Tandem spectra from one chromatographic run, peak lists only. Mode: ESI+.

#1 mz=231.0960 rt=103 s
[125.071, 19]
[153.066, 3]
[153.102, 10]
[181.097, 100]
[182.100, 4]
[183.102, 17]
[231.096, 19]

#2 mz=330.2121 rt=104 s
[87.044, 100]
[89.060, 4]
[130.159, 2]
[131.070, 6]
[157.086, 3]
[175.097, 29]
[263.149, 11]

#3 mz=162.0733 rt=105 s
[79.949, 3]
[84.960, 100]
[102.021, 2]
[102.970, 15]
[111.026, 3]
[115.970, 11]
[120.081, 49]
[120.980, 4]
[125.987, 3]
[130.052, 15]
[138.986, 18]
[139.057, 24]
[143.997, 9]
[148.063, 13]

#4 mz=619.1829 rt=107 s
[227.024, 17]
[355.098, 100]
[359.064, 3]
[402.079, 2]
[447.654, 2]
[487.140, 55]
[569.030, 2]
[619.183, 83]

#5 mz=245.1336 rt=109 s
[86.097, 65]
[120.081, 35]
[181.097, 21]
[227.765, 4]
[245.134, 100]

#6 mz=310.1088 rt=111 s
[77.922, 4]
[84.960, 93]
[102.970, 11]
[121.109, 4]
[220.898, 4]
[241.087, 21]
[259.096, 49]
[277.107, 37]
[286.931, 5]
[287.091, 100]
[305.101, 57]

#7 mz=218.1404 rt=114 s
[150.078, 100]
[156.074, 3]
[158.060, 40]
[174.084, 2]
[186.055, 34]
[194.943, 4]
[218.139, 14]

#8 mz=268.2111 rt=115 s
[89.060, 3]
[90.017, 3]
[136.062, 35]
[209.107, 100]
[223.155, 5]
[227.140, 4]

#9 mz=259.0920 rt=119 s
[130.065, 75]
[131.069, 100]
[158.102, 7]
[170.072, 15]
[188.082, 48]
[214.062, 12]
[216.076, 9]
[232.071, 61]
[236.092, 6]

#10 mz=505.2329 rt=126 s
[84.960, 27]
[267.102, 4]
[285.112, 24]
[295.096, 9]
[303.122, 15]
[313.107, 100]
[331.117, 40]

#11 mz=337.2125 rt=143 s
[99.044, 1]
[162.173, 1]
[181.076, 17]
[182.085, 1]
[192.101, 1]
[203.082, 1]
[203.155, 14]
[273.070, 2]
[277.144, 5]
[291.081, 2]
[295.154, 8]
[300.271, 1]
[337.212, 100]

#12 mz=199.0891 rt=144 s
[106.992, 2]
[125.003, 5]
[128.062, 4]
[143.086, 10]
[153.070, 4]
[158.003, 3]
[168.068, 7]
[171.081, 83]
[176.013, 2]
[184.063, 20]
[199.088, 100]

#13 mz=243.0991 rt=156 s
[179.002, 12]
[197.012, 67]
[197.128, 1]
[215.023, 22]
[220.028, 5]
[243.099, 100]

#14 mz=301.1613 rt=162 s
[105.070, 39]
[124.043, 36]
[139.036, 3]
[152.071, 17]
[163.073, 8]
[185.115, 100]
[191.038, 20]
[209.049, 8]
[237.044, 8]
[255.054, 8]
[256.101, 35]
[301.162, 63]

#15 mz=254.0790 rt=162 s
[95.932, 3]
[101.989, 4]
[196.037, 26]
[209.130, 5]
[213.160, 5]
[254.079, 100]

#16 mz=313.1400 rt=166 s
[84.959, 3]
[192.912, 3]
[211.946, 3]
[220.906, 5]
[248.901, 11]
[249.064, 3]
[266.912, 4]
[285.106, 10]
[295.127, 11]
[313.140, 100]

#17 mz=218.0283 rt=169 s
[94.026, 16]
[101.974, 31]
[123.065, 10]
[139.043, 100]
[155.055, 6]
[156.074, 8]
[165.127, 6]
[174.084, 8]
[176.971, 6]
[177.008, 5]
[187.009, 7]
[194.944, 8]
[200.107, 19]
[218.028, 91]

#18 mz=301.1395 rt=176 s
[130.065, 37]
[131.069, 38]
[133.101, 1]
[163.073, 6]
[180.938, 1]
[206.819, 1]
[254.928, 1]
[255.157, 3]
[270.211, 1]
[285.010, 2]
[301.140, 100]

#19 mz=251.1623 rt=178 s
[95.086, 3]
[108.089, 3]
[113.129, 3]
[117.090, 5]
[135.080, 3]
[152.047, 11]
[162.093, 3]
[193.122, 5]
[232.929, 3]
[233.117, 3]
[233.154, 6]
[251.162, 100]

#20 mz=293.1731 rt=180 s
[157.065, 2]
[173.060, 3]
[176.824, 2]
[178.978, 3]
[197.096, 2]
[229.075, 31]
[247.085, 8]
[275.161, 6]
[293.172, 100]

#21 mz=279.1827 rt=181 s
[87.044, 37]
[117.091, 6]
[149.023, 100]
[229.032, 18]
[238.141, 2]
[244.055, 30]

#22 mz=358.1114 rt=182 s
[184.101, 20]
[200.096, 5]
[202.112, 54]
[204.128, 9]
[216.091, 11]
[220.122, 6]
[225.075, 4]
[248.117, 24]
[266.127, 12]
[276.058, 4]
[294.070, 8]
[312.079, 100]
[330.090, 38]
[335.094, 7]

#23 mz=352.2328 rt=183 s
[249.194, 28]
[292.199, 82]
[296.370, 2]
[352.232, 100]

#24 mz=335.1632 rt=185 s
[104.053, 100]
[174.095, 30]
[202.090, 42]

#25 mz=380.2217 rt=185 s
[104.053, 100]
[174.095, 38]
[202.090, 100]

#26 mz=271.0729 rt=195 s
[183.029, 4]
[185.095, 2]
[189.044, 2]
[193.983, 2]
[194.117, 3]
[203.107, 19]
[207.031, 2]
[225.022, 12]
[225.044, 100]
[243.031, 3]
[243.054, 74]
[243.079, 4]
[248.060, 15]
[266.071, 10]

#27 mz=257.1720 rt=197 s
[119.085, 2]
[140.068, 11]
[196.169, 12]
[197.097, 2]
[211.028, 2]
[211.086, 2]
[214.180, 3]
[216.077, 8]
[257.172, 100]

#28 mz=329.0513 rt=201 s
[98.984, 24]
[148.086, 4]
[180.065, 17]
[205.032, 22]
[218.039, 32]
[226.181, 4]
[233.063, 100]
[235.043, 34]
[250.066, 63]
[263.123, 4]
[293.152, 4]
[311.232, 5]
[329.051, 5]

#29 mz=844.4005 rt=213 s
[122.059, 5]
[134.096, 47]
[146.060, 19]
[153.067, 5]
[170.047, 5]
[259.115, 5]
[285.982, 5]
[298.742, 5]
[307.143, 7]
[777.950, 5]
[844.400, 100]

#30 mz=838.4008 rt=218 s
[112.087, 9]
[194.894, 4]
[282.054, 4]
[341.190, 4]
[351.174, 7]
[369.184, 8]
[422.114, 18]
[464.137, 9]
[491.230, 6]
[523.849, 5]
[551.265, 17]
[589.606, 4]
[838.401, 100]

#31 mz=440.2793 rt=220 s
[81.972, 3]
[84.962, 3]
[86.060, 100]
[97.065, 3]
[105.123, 3]
[115.075, 17]
[117.091, 5]
[133.087, 4]
[134.027, 46]
[136.043, 12]
[362.379, 3]
[407.651, 3]
[408.275, 3]

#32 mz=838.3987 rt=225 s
[112.087, 2]
[184.017, 3]
[211.029, 3]
[327.078, 2]
[337.058, 3]
[351.174, 4]
[353.191, 3]
[369.185, 10]
[404.104, 3]
[422.114, 12]
[464.137, 4]
[491.234, 4]
[551.262, 16]
[838.401, 100]

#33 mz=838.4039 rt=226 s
[282.051, 3]
[349.155, 3]
[351.173, 8]
[353.190, 3]
[369.186, 14]
[422.114, 10]
[446.124, 3]
[463.237, 3]
[464.135, 3]
[493.246, 3]
[509.243, 3]
[523.270, 2]
[551.261, 17]
[838.400, 100]

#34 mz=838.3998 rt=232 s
[171.825, 3]
[211.027, 3]
[264.043, 3]
[287.022, 3]
[347.819, 3]
[351.172, 4]
[353.185, 4]
[366.184, 3]
[369.184, 11]
[371.200, 3]
[422.113, 13]
[491.233, 4]
[551.266, 19]
[838.398, 100]

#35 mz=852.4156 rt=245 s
[75.924, 2]
[112.087, 3]
[160.929, 3]
[164.148, 3]
[244.823, 3]
[293.689, 3]
[312.064, 3]
[365.189, 3]
[383.199, 6]
[422.110, 12]
[438.475, 3]
[464.136, 4]
[565.278, 17]
[852.416, 100]

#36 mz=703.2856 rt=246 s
[146.982, 12]
[212.068, 2]
[247.071, 12]
[265.082, 16]
[343.189, 9]
[344.191, 7]
[365.171, 100]

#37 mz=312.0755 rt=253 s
[88.022, 12]
[116.053, 25]
[148.025, 100]

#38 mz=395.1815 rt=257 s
[141.089, 3]
[146.982, 34]
[162.977, 15]
[182.955, 9]
[184.953, 8]
[203.044, 8]
[221.055, 3]
[263.066, 55]
[277.081, 28]
[287.010, 11]
[321.144, 57]
[350.002, 21]
[363.155, 100]
[395.179, 56]

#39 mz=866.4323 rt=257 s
[112.087, 6]
[201.044, 6]
[264.043, 4]
[337.061, 4]
[379.205, 10]
[381.221, 5]
[397.215, 9]
[422.111, 12]
[446.125, 5]
[464.134, 5]
[519.265, 5]
[537.275, 4]
[579.297, 16]
[866.432, 100]

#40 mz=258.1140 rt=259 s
[95.034, 100]
[108.042, 22]
[136.073, 24]
[137.081, 71]
[150.089, 62]
[152.068, 54]
[177.165, 16]
[178.121, 20]
[179.128, 24]
[194.116, 38]
[217.163, 8]
[223.170, 18]
[240.269, 73]
[258.113, 85]

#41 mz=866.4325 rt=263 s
[112.087, 4]
[201.043, 4]
[211.028, 3]
[292.036, 3]
[337.060, 4]
[379.207, 7]
[381.224, 4]
[397.217, 14]
[422.112, 9]
[446.122, 3]
[464.136, 9]
[551.302, 3]
[579.291, 13]
[866.432, 100]

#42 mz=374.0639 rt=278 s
[98.984, 100]
[174.992, 30]
[176.989, 13]
[183.092, 17]
[251.002, 8]
[252.998, 17]
[329.005, 8]
[344.085, 5]

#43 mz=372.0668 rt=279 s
[98.984, 100]
[123.117, 6]
[174.992, 40]
[251.000, 25]
[327.007, 13]

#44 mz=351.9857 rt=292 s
[88.022, 15]
[116.053, 26]
[142.939, 7]
[172.115, 2]
[185.154, 9]
[188.991, 4]
[204.968, 7]
[206.104, 5]
[207.001, 2]
[222.979, 27]
[242.054, 4]
[276.041, 7]
[311.126, 14]
[351.986, 100]

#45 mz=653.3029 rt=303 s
[81.070, 4]
[85.101, 3]
[95.086, 5]
[97.101, 3]
[98.984, 6]
[109.102, 4]
[115.087, 20]
[116.071, 4]
[155.011, 15]
[172.115, 3]
[229.048, 3]
[327.289, 100]
[365.316, 4]
[463.282, 3]

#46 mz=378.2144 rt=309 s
[89.060, 4]
[121.065, 4]
[133.086, 3]
[204.088, 4]
[205.091, 2]
[226.109, 100]
[256.120, 27]
[298.243, 21]
[302.160, 7]
[337.178, 9]

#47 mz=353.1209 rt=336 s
[88.022, 18]
[89.042, 5]
[116.053, 100]
[128.143, 3]
[148.025, 10]
[172.116, 89]
[204.088, 31]

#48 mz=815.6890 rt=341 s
[83.086, 2]
[97.101, 1]
[116.071, 5]
[178.159, 35]
[293.222, 2]
[308.294, 2]
[322.310, 3]
[352.285, 4]
[366.300, 6]
[485.448, 1]
[499.462, 3]
[529.437, 11]
[543.452, 17]
[815.688, 100]

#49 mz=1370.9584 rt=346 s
[327.078, 4]
[383.141, 16]
[439.203, 46]
[495.266, 100]
[551.328, 54]
[607.391, 51]
[663.454, 79]
[708.511, 8]

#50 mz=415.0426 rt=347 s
[88.022, 17]
[116.053, 100]
[128.143, 10]
[172.116, 55]
[208.076, 2]
[229.973, 22]
[286.035, 5]
[415.043, 98]

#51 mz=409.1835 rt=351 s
[89.042, 4]
[116.053, 73]
[128.143, 2]
[172.116, 100]
[204.088, 24]

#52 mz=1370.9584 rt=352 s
[327.078, 3]
[383.141, 15]
[439.203, 45]
[495.266, 100]
[551.329, 56]
[607.391, 53]
[663.454, 84]
[708.512, 10]

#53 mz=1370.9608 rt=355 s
[327.078, 3]
[383.141, 13]
[439.204, 39]
[495.266, 100]
[551.329, 58]
[607.392, 57]
[663.454, 98]
[708.512, 10]

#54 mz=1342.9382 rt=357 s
[327.078, 3]
[383.142, 20]
[384.146, 7]
[439.203, 52]
[440.208, 22]
[495.266, 100]
[496.269, 49]
[551.328, 50]
[552.331, 29]
[607.391, 51]
[608.394, 38]
[663.454, 59]
[664.458, 65]

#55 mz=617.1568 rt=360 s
[116.053, 100]
[172.116, 81]
[413.069, 21]
[447.346, 3]
[561.452, 2]
[617.157, 37]

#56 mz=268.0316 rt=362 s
[89.042, 4]
[116.053, 60]
[128.143, 2]
[172.116, 100]
[204.088, 40]
[268.031, 32]

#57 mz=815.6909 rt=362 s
[83.086, 2]
[95.086, 1]
[97.101, 2]
[116.071, 6]
[178.159, 34]
[293.222, 2]
[308.294, 2]
[322.310, 3]
[352.285, 5]
[366.301, 8]
[499.461, 2]
[529.437, 10]
[543.452, 17]
[815.689, 100]

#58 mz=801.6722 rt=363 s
[81.070, 1]
[83.086, 2]
[95.086, 1]
[97.101, 2]
[116.071, 5]
[135.117, 1]
[178.159, 41]
[293.222, 2]
[308.294, 6]
[352.285, 11]
[485.447, 4]
[515.421, 3]
[529.436, 28]
[801.672, 100]

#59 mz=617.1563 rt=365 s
[116.053, 100]
[172.116, 81]
[413.068, 22]
[447.347, 3]
[617.156, 37]

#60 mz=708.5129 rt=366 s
[81.070, 2]
[95.086, 3]
[116.053, 3]
[283.263, 3]
[284.267, 2]
[327.078, 9]
[383.141, 26]
[439.204, 52]
[495.266, 100]
[551.329, 59]
[567.500, 12]
[607.391, 60]
[663.454, 55]
[708.509, 2]

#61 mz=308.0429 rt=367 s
[162.041, 3]
[170.100, 9]
[172.116, 5]
[180.045, 15]
[195.985, 4]
[204.088, 60]
[234.037, 6]
[240.965, 3]
[242.981, 14]
[252.048, 4]
[255.989, 10]
[284.020, 13]
[285.027, 100]
[308.043, 14]

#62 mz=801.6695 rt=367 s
[81.070, 1]
[83.086, 2]
[97.101, 2]
[116.071, 5]
[121.101, 1]
[135.117, 1]
[178.159, 36]
[293.222, 3]
[308.294, 6]
[352.285, 10]
[485.447, 4]
[515.421, 2]
[529.437, 28]
[801.672, 100]

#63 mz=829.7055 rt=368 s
[81.070, 1]
[83.086, 2]
[95.086, 2]
[97.101, 2]
[116.071, 6]
[121.101, 1]
[178.159, 38]
[322.311, 2]
[336.326, 2]
[366.301, 5]
[380.316, 10]
[543.452, 10]
[557.469, 13]
[829.704, 100]

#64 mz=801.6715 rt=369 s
[81.070, 1]
[83.086, 1]
[95.086, 1]
[97.101, 2]
[116.071, 4]
[178.159, 33]
[237.221, 1]
[293.222, 2]
[308.294, 5]
[352.285, 9]
[485.447, 4]
[515.421, 2]
[529.437, 27]
[801.672, 100]

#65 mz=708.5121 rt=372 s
[81.070, 5]
[83.086, 2]
[95.086, 4]
[109.102, 2]
[283.261, 4]
[284.266, 5]
[327.078, 7]
[383.141, 23]
[439.204, 51]
[495.266, 100]
[551.329, 49]
[567.498, 28]
[607.391, 53]
[663.454, 50]

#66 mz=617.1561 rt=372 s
[116.053, 100]
[172.116, 79]
[413.068, 22]
[447.347, 3]
[617.157, 36]

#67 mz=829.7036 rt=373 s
[83.086, 1]
[97.101, 1]
[116.071, 6]
[178.159, 31]
[293.223, 1]
[322.311, 2]
[336.326, 2]
[366.300, 4]
[380.317, 6]
[513.479, 2]
[529.439, 1]
[543.453, 10]
[557.469, 11]
[829.703, 100]

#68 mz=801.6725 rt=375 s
[81.070, 1]
[83.086, 2]
[95.086, 1]
[97.101, 1]
[116.071, 4]
[178.159, 39]
[237.221, 1]
[293.222, 2]
[308.294, 7]
[352.285, 10]
[485.446, 5]
[515.420, 2]
[529.436, 30]
[801.672, 100]

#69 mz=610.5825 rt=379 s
[85.101, 3]
[95.086, 3]
[255.232, 19]
[282.279, 2]
[283.263, 100]
[311.293, 16]
[610.578, 33]

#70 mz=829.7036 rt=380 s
[83.086, 2]
[97.101, 2]
[116.071, 6]
[178.159, 37]
[293.223, 2]
[322.310, 2]
[336.327, 3]
[366.301, 5]
[380.316, 7]
[395.352, 2]
[499.462, 2]
[543.452, 11]
[557.468, 13]
[829.703, 100]

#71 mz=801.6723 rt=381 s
[81.070, 1]
[83.086, 2]
[97.101, 2]
[116.071, 4]
[121.102, 1]
[178.159, 38]
[237.221, 2]
[293.222, 3]
[308.294, 7]
[352.285, 9]
[485.447, 5]
[515.421, 1]
[529.437, 32]
[801.674, 100]

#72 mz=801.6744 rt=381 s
[81.070, 1]
[83.086, 2]
[97.101, 2]
[116.071, 5]
[178.159, 38]
[237.221, 1]
[248.202, 1]
[293.222, 3]
[308.294, 6]
[352.285, 9]
[485.447, 5]
[515.422, 1]
[529.437, 32]
[801.674, 100]

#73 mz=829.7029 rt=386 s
[97.101, 2]
[116.071, 5]
[178.159, 33]
[293.223, 2]
[322.311, 2]
[336.326, 2]
[366.302, 3]
[380.315, 6]
[499.463, 1]
[513.477, 1]
[529.437, 1]
[543.453, 9]
[557.468, 13]
[829.704, 100]

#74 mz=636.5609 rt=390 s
[95.085, 3]
[109.101, 3]
[149.096, 5]
[191.107, 4]
[199.169, 13]
[219.175, 3]
[229.159, 4]
[247.169, 5]
[265.179, 6]
[275.163, 5]
[283.263, 26]
[309.278, 20]
[311.295, 3]
[517.462, 100]

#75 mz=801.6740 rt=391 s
[81.070, 1]
[83.086, 2]
[95.086, 1]
[97.101, 1]
[116.071, 3]
[178.159, 30]
[237.221, 2]
[293.222, 2]
[308.294, 6]
[352.285, 7]
[485.446, 5]
[515.422, 1]
[529.437, 28]
[801.672, 100]

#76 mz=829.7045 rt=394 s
[83.086, 2]
[95.086, 2]
[116.071, 5]
[178.159, 34]
[293.223, 2]
[322.312, 2]
[336.326, 4]
[366.302, 3]
[380.317, 7]
[513.481, 3]
[529.440, 2]
[543.452, 10]
[557.468, 18]
[829.705, 100]

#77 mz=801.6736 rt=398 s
[81.070, 2]
[83.086, 1]
[95.086, 1]
[97.101, 1]
[116.071, 4]
[178.159, 35]
[237.221, 1]
[293.224, 2]
[308.294, 6]
[352.285, 9]
[485.448, 5]
[529.437, 32]
[801.672, 100]

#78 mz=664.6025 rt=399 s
[89.058, 13]
[89.064, 5]
[133.083, 11]
[149.093, 3]
[177.109, 4]
[191.106, 5]
[247.097, 4]
[247.169, 4]
[265.181, 4]
[283.175, 15]
[309.278, 37]
[311.294, 49]
[496.267, 4]
[517.462, 100]

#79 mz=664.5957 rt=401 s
[89.058, 12]
[133.084, 9]
[149.096, 3]
[191.107, 6]
[205.157, 3]
[247.169, 4]
[265.180, 4]
[283.175, 10]
[309.278, 24]
[311.294, 32]
[461.399, 3]
[496.268, 4]
[517.462, 100]
[523.474, 2]

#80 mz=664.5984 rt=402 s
[89.060, 16]
[95.086, 4]
[117.091, 6]
[133.086, 12]
[149.096, 3]
[173.153, 6]
[191.106, 4]
[247.169, 3]
[265.180, 5]
[283.175, 13]
[309.278, 27]
[311.294, 33]
[517.462, 100]
[523.473, 5]

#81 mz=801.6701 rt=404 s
[95.085, 1]
[116.071, 7]
[137.922, 1]
[178.159, 38]
[293.223, 1]
[308.295, 8]
[319.201, 1]
[352.286, 11]
[468.733, 1]
[485.448, 5]
[529.437, 31]
[676.189, 1]
[735.395, 1]
[801.673, 100]

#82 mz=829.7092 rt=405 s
[97.102, 1]
[116.071, 4]
[178.159, 31]
[293.221, 1]
[309.281, 3]
[336.328, 4]
[366.299, 2]
[380.316, 5]
[499.469, 1]
[513.481, 1]
[543.453, 6]
[557.468, 21]
[793.641, 1]
[829.705, 100]

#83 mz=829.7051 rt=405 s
[95.085, 1]
[116.071, 5]
[178.159, 26]
[293.222, 2]
[309.278, 1]
[336.325, 4]
[366.302, 3]
[380.316, 6]
[513.481, 3]
[529.435, 1]
[543.453, 6]
[557.468, 20]
[793.659, 2]
[829.705, 100]

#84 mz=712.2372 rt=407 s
[82.929, 37]
[116.071, 49]
[171.149, 55]
[209.015, 44]
[269.247, 100]
[311.294, 56]
[484.398, 45]
[539.914, 45]

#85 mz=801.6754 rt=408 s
[81.070, 1]
[83.086, 1]
[116.071, 5]
[121.101, 1]
[123.117, 1]
[178.159, 33]
[237.221, 1]
[265.192, 1]
[293.223, 3]
[308.294, 6]
[352.285, 7]
[485.446, 4]
[529.437, 29]
[801.673, 100]

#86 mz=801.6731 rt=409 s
[83.086, 1]
[95.086, 1]
[107.085, 1]
[116.071, 3]
[136.113, 1]
[178.159, 30]
[237.223, 1]
[293.223, 1]
[308.294, 5]
[352.285, 8]
[485.448, 4]
[529.437, 27]
[757.683, 1]
[801.673, 100]

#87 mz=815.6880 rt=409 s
[81.070, 2]
[83.086, 1]
[97.101, 2]
[116.071, 7]
[178.159, 39]
[293.222, 2]
[308.295, 2]
[322.311, 3]
[352.285, 6]
[366.300, 9]
[499.463, 2]
[529.437, 10]
[543.452, 18]
[815.688, 100]

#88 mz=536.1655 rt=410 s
[91.057, 8]
[149.045, 18]
[167.056, 27]
[221.085, 3]
[223.064, 4]
[225.043, 5]
[239.095, 8]
[281.050, 11]
[283.030, 6]
[299.061, 100]
[344.977, 17]
[359.029, 9]
[415.037, 14]
[503.108, 5]

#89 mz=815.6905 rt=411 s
[83.086, 2]
[95.086, 2]
[97.101, 2]
[116.071, 7]
[178.159, 39]
[293.222, 2]
[308.293, 2]
[322.310, 3]
[352.285, 5]
[366.300, 7]
[499.462, 3]
[529.436, 10]
[543.452, 18]
[815.688, 100]

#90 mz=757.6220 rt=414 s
[85.101, 4]
[95.086, 4]
[109.101, 3]
[146.097, 3]
[160.112, 5]
[161.120, 3]
[178.159, 6]
[216.175, 3]
[227.128, 3]
[299.061, 5]
[484.373, 4]
[501.408, 5]
[538.416, 44]
[572.403, 100]

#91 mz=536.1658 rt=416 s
[91.058, 10]
[149.045, 12]
[167.056, 27]
[223.064, 4]
[225.043, 4]
[239.095, 7]
[281.051, 11]
[283.030, 5]
[299.061, 100]
[344.977, 17]
[359.029, 9]
[415.037, 15]
[491.430, 4]
[503.107, 6]

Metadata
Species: Amycolatopsis
Instrument: Q-Exactive
Study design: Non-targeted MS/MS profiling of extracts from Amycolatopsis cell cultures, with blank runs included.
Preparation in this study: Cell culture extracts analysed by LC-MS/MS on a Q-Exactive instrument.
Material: cell culture extract
Method: Q-Exactive LC-MS/MS
Project: Amycolatopsis Extracts
